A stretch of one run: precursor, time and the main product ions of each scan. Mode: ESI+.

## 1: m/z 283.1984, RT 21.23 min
```text
269.0490(999)
130.0605(888)
139.0230(678)
281.3383(678)
207.0194(654)
271.0341(543)
146.0597(518)
265.1305(493)
93.0668(481)
124.1182(481)
107.9730(469)
96.0698(444)
111.0185(432)
281.1110(407)
105.0798(382)
254.0311(370)
132.0733(333)
254.1109(333)
```

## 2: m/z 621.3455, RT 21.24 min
```text
621.3546(999)
377.1447(264)
619.3703(252)
578.3450(208)
577.3336(194)
133.0960(184)
354.0766(170)
265.0607(159)
378.1368(135)
379.1944(135)
400.2771(128)
604.3051(128)
264.0831(124)
109.0853(117)
474.1136(117)
475.0887(117)
431.1713(114)
528.1219(114)
```

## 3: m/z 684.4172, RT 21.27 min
```text
395.2755(999)
413.2910(608)
377.2664(411)
359.2569(183)
396.2794(160)
414.2985(135)
343.2914(89)
378.2763(86)
95.0770(51)
379.2680(49)
341.2393(44)
682.3485(36)
333.2464(34)
348.2808(34)
362.1308(30)
666.1938(30)
109.0198(28)
315.2190(27)
```

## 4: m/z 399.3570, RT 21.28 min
```text
336.3237(999)
382.2799(637)
308.0959(548)
322.0461(424)
383.2208(380)
277.0529(376)
295.2276(345)
397.3318(287)
308.1857(283)
284.0262(261)
373.1411(261)
263.1089(234)
133.0319(221)
92.0546(217)
95.0471(208)
276.0687(208)
84.0775(199)
121.0928(199)
```

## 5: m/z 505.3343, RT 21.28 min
```text
395.2782(999)
396.2675(457)
359.2460(427)
416.3278(421)
314.6916(391)
411.1764(391)
377.1765(355)
314.1143(349)
295.1530(337)
375.3149(337)
416.1437(331)
281.2326(319)
371.1934(313)
283.1632(307)
293.2298(307)
433.1430(307)
322.1286(301)
473.3176(301)
```

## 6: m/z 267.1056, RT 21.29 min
```text
267.1078(999)
115.0543(443)
113.1153(222)
117.0544(190)
154.0659(183)
265.0984(172)
128.0558(134)
179.9990(134)
176.0426(130)
134.9203(106)
129.8438(95)
91.1142(74)
139.0934(63)
101.0307(56)
120.0520(46)
205.1718(39)
91.0088(32)
129.0621(28)
```

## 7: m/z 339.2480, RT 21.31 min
```text
339.2462(999)
337.2256(203)
105.0680(192)
322.2128(171)
321.2547(162)
303.2245(116)
118.0691(100)
266.0573(100)
337.0805(93)
156.0923(83)
292.1904(81)
98.0503(79)
294.0956(77)
289.0537(74)
221.1589(70)
261.9918(70)
325.1044(70)
133.1006(69)
```

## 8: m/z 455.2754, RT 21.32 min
```text
455.2758(999)
313.2743(147)
314.2763(134)
321.1008(93)
453.2758(91)
280.0381(90)
413.1073(79)
453.3731(75)
342.1933(61)
322.0881(59)
107.1092(58)
266.2819(57)
437.2619(57)
136.0853(53)
139.0873(53)
281.0414(51)
362.0867(51)
413.3247(51)
```

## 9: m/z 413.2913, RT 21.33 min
```text
107.0845(999)
292.0995(892)
397.0798(892)
120.0802(741)
411.2466(709)
282.1333(601)
270.8903(580)
395.1962(580)
277.1678(516)
331.3698(516)
98.9870(505)
281.2320(494)
396.2257(494)
251.0841(483)
262.1411(483)
397.9767(462)
97.0907(451)
115.0526(451)
```

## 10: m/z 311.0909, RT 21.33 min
```text
115.0550(999)
116.0604(473)
95.0089(439)
268.0870(400)
253.0458(323)
277.2060(304)
101.9528(270)
295.2192(251)
117.0699(246)
171.0413(236)
277.0598(203)
309.2234(203)
279.0913(193)
292.0670(188)
278.2232(183)
130.1715(169)
105.0313(154)
243.0661(154)
```

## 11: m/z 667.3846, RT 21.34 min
```text
551.5012(999)
351.1497(988)
413.2908(959)
396.2776(914)
395.2864(840)
359.2561(783)
339.2623(619)
664.3829(477)
355.2015(465)
665.4736(460)
95.0807(431)
355.0959(431)
555.2467(431)
296.1301(426)
363.1726(392)
552.2004(352)
422.2966(335)
375.1659(312)
```

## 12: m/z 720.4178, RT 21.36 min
```text
449.2904(999)
450.2958(305)
431.2771(290)
432.2869(128)
287.2338(118)
413.2691(69)
297.2165(60)
395.2541(59)
407.1798(50)
361.2735(50)
305.2474(40)
105.0746(38)
117.0770(38)
414.2729(36)
451.2917(36)
109.0268(36)
703.3865(32)
91.0509(30)
```

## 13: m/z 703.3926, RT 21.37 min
```text
297.2229(999)
407.1810(974)
449.2852(811)
431.2711(644)
408.1898(415)
686.3365(264)
701.3856(225)
362.1361(204)
340.2867(199)
432.2746(190)
388.2797(185)
91.0502(179)
311.0952(174)
505.3016(172)
339.2180(169)
95.0883(165)
359.1300(162)
395.2502(162)
```

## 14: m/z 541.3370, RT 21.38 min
```text
539.2219(999)
431.2816(950)
292.0540(723)
287.2499(615)
105.0649(512)
95.0762(463)
333.0693(384)
311.0823(350)
288.2403(330)
283.0885(320)
426.1904(310)
131.0803(305)
97.0235(300)
395.2522(290)
99.0378(280)
440.1752(276)
273.1589(256)
141.1062(236)
```

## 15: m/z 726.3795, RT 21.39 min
```text
726.3782(999)
537.4852(227)
563.3153(153)
724.4607(151)
449.2427(64)
538.4860(57)
395.2367(56)
564.3193(56)
332.2147(54)
361.2066(54)
398.2346(50)
413.1300(46)
496.2835(46)
317.2526(45)
401.2242(45)
421.1223(44)
339.0711(43)
431.3402(39)
```

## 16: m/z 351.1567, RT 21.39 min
```text
334.1601(999)
281.2562(858)
122.0607(732)
319.2670(647)
103.0760(633)
304.0703(605)
308.1937(605)
292.1425(591)
312.1612(591)
349.2996(591)
336.1197(563)
271.1030(549)
303.1980(493)
332.0912(493)
333.2481(493)
349.1896(493)
95.0752(464)
317.1996(450)
```

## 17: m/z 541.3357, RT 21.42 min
```text
431.2681(999)
287.2346(813)
539.2876(806)
97.0291(573)
449.3024(526)
270.0363(473)
395.2628(440)
506.3227(420)
394.1584(413)
501.1696(413)
327.0617(386)
479.2766(366)
291.1334(346)
278.0762(340)
361.3652(333)
452.2461(333)
453.2788(333)
165.1722(326)
```

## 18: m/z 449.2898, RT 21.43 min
```text
105.0634(999)
109.0616(964)
432.3143(873)
413.2926(792)
447.2972(769)
339.1683(643)
365.2532(643)
201.1366(597)
140.0749(585)
364.2018(585)
307.1627(563)
392.1816(551)
305.0785(540)
344.1616(540)
391.1682(540)
415.1567(517)
313.0761(505)
316.1950(505)
```

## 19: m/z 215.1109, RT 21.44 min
```text
115.0492(999)
128.0577(237)
156.0879(224)
186.1279(219)
131.9244(205)
144.0811(196)
141.0657(164)
150.0665(155)
184.0820(137)
114.9588(91)
144.9612(46)
```

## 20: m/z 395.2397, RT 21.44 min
```text
395.2435(999)
380.1510(301)
276.0470(238)
361.2441(150)
105.0666(123)
393.2956(99)
343.2166(95)
336.1140(93)
309.2672(90)
284.0913(82)
352.1641(79)
347.1593(76)
121.1019(70)
315.2407(69)
144.0750(65)
99.0445(63)
107.0852(59)
273.1804(59)
```

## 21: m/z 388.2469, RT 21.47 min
```text
324.2548(999)
306.2460(514)
307.2499(307)
368.3181(271)
371.2115(271)
370.2296(226)
101.0549(200)
107.0871(192)
325.2833(186)
130.0638(164)
279.2746(154)
356.0833(148)
386.0739(148)
306.1082(144)
337.2299(144)
297.2733(127)
369.2323(121)
112.0822(115)
```

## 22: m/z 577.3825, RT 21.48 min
```text
383.3258(999)
298.1156(555)
574.3614(549)
575.2753(475)
320.1241(462)
533.4710(426)
351.0600(407)
514.7332(401)
401.3321(389)
105.0652(382)
130.0394(370)
463.2878(364)
342.2450(358)
439.2763(358)
173.0894(333)
425.0348(333)
109.0672(327)
334.2641(321)
```

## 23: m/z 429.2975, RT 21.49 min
```text
429.2988(999)
411.2906(330)
427.2782(220)
412.2843(110)
125.0550(67)
413.2866(54)
91.0489(45)
119.0817(43)
105.0745(41)
390.1941(31)
329.2189(28)
257.2286(28)
397.2644(27)
393.2576(27)
427.4179(26)
269.1791(24)
325.9377(20)
325.0810(20)
```

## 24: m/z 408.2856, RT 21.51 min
```text
408.2911(999)
359.2172(452)
313.2144(335)
267.1728(257)
366.2496(194)
373.2375(191)
341.1991(177)
355.2223(150)
323.1997(136)
295.2211(127)
285.1913(111)
297.2197(105)
360.2199(95)
390.1582(94)
367.2490(90)
315.1120(86)
106.0727(83)
324.2048(81)
```

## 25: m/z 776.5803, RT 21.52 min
```text
759.5612(999)
605.5440(687)
567.3970(624)
349.2568(576)
351.1763(562)
413.2466(506)
401.1844(416)
508.1719(409)
387.1825(402)
451.2750(354)
422.1692(347)
603.6962(340)
411.1529(333)
559.2559(333)
389.1985(305)
414.2366(305)
429.3005(305)
606.5353(305)
```

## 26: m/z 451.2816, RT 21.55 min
```text
313.2738(999)
451.2788(550)
449.3156(44)
369.2374(39)
313.1209(38)
432.0972(32)
282.2715(32)
417.2303(32)
413.1618(30)
270.0284(27)
97.0660(26)
293.1406(24)
315.1924(24)
412.1373(24)
263.0138(24)
415.3223(23)
314.2809(23)
111.0875(22)
```

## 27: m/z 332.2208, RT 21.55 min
```text
107.0819(999)
95.0803(826)
295.2156(768)
317.2137(634)
289.1688(509)
289.9956(461)
330.2803(461)
125.0853(422)
139.1059(413)
283.1885(413)
157.0890(403)
290.1160(403)
96.0870(394)
93.0639(384)
148.1133(384)
330.1021(384)
121.0960(375)
317.0312(375)
```

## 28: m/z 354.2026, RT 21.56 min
```text
324.3230(999)
325.3284(102)
310.3024(86)
338.3369(80)
337.1881(79)
352.1508(64)
108.0754(63)
335.2118(63)
130.0725(59)
109.0565(55)
306.1267(54)
107.0806(51)
297.1086(51)
304.9973(51)
339.0714(51)
280.0005(49)
299.1959(47)
317.2036(42)
```

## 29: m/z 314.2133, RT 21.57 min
```text
312.3495(999)
284.0856(697)
269.1652(552)
299.0915(541)
118.9556(489)
280.2459(437)
91.0487(427)
131.0323(406)
256.2500(396)
257.2463(396)
280.1278(375)
296.3325(364)
94.0719(354)
268.1370(354)
264.1236(323)
298.1700(312)
274.2270(292)
279.2100(292)
```

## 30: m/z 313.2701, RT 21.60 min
```text
91.0518(999)
311.2185(619)
293.2371(590)
297.1111(460)
105.0696(450)
155.0793(450)
106.0696(440)
311.1286(430)
265.1103(400)
295.0817(370)
157.1089(330)
290.1246(330)
296.1454(280)
268.0691(270)
286.1745(230)
119.0438(220)
271.1780(200)
267.8147(170)
```

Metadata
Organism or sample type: Bacteria (unidentified marine isolate)
MS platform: micrOTOF-Q II
Material: bacterial culture extract
Insecticidal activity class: C
Medium: A1 liquid medium
Method: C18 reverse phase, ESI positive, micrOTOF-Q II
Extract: ethyl acetate
Project: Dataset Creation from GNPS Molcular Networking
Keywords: Marine, Bacteria
